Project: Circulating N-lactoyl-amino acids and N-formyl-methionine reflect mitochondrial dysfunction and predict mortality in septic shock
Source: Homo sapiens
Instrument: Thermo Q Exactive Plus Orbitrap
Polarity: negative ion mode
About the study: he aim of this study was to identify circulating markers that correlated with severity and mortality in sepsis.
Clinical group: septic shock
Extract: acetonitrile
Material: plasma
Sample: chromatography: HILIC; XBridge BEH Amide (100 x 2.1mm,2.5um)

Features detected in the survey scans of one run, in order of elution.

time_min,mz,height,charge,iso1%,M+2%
14.92,154.948,8.3e5,-,-,-
14.92,196.994,6.9e5,1,3,-
14.92,336.899,4.2e5,-,-,-
14.92,288.909,1.1e5,-,-,-
14.92,348.935,6.3e4,1,26,-
14.92,156.944,5.9e4,-,-,-
14.96,221.031,7.8e4,-,-,-
14.98,89.025,1.3e6,-,-,-
14.98,91.030,2.9e5,-,-,-
14.98,209.934,1.2e5,-,-,-
14.98,122.025,1.2e5,-,-,-
14.98,156.013,1.1e5,-,-,-
14.98,145.062,7.0e4,-,-,-
15.01,208.935,1.2e6,-,-,-
15.01,210.932,4.8e5,-,-,-
15.01,258.921,4.1e5,-,-,-
15.01,343.995,2.6e5,-,-,-
15.01,337.899,9.2e4,-,-,-
15.01,102.038,7.7e4,-,-,-
15.01,197.994,7.3e4,-,-,-
15.03,300.968,1.4e5,-,-,-
15.03,176.984,9.1e4,-,-,-
15.03,259.921,7.2e4,-,-,-
15.07,340.924,1.6e5,1,20,10
15.07,74.025,7.6e4,-,-,-
15.09,124.002,6.7e4,-,-,-
15.12,257.925,1.2e5,-,-,-
15.14,235.954,1.9e5,-,-,-
15.14,182.989,8.6e4,-,-,-
15.16,276.932,2.0e5,-,-,-
15.20,116.973,9.4e4,-,-,-
15.25,91.030,3.6e5,-,-,-
15.25,198.954,1.2e5,-,-,-
15.27,222.991,8.6e4,-,-,-
15.27,311.169,7.4e4,1,22,-
15.27,239.060,7.3e4,-,-,-
15.29,325.185,7.4e4,1,21,-
15.29,265.075,5.9e4,-,-,-
15.31,119.017,8.8e5,-,-,-
15.31,212.075,2.1e5,-,-,-
15.31,143.108,1.4e5,-,-,-
15.31,95.981,1.2e5,-,-,-
15.31,126.017,1.1e5,-,-,-
15.31,134.973,1.0e5,-,-,-
15.34,87.045,1.4e5,-,-,-
15.34,135.971,7.8e4,-,-,-
15.34,114.936,7.5e4,-,-,-
15.36,85.005,8.8e5,-,-,-
15.36,84.009,1.1e5,-,-,-
15.36,230.013,1.1e5,-,-,-
15.36,116.960,6.6e4,-,-,-
15.36,281.249,6.4e4,1,24,-
15.36,77.015,5.9e4,-,-,-
15.38,76.970,3.5e5,-,-,-
15.38,93.010,2.8e5,-,-,-
15.38,100.986,2.6e5,-,-,-
15.38,126.905,1.5e5,-,-,-
15.40,83.025,1.0e6,-,-,-
15.40,112.986,1.6e5,-,-,-
15.40,159.010,1.0e5,-,-,-
15.40,104.026,9.5e4,-,-,-
15.40,191.108,8.8e4,-,-,-
15.40,122.025,8.4e4,-,-,-
15.40,98.949,7.2e4,-,-,-
15.40,80.012,6.4e4,-,-,-
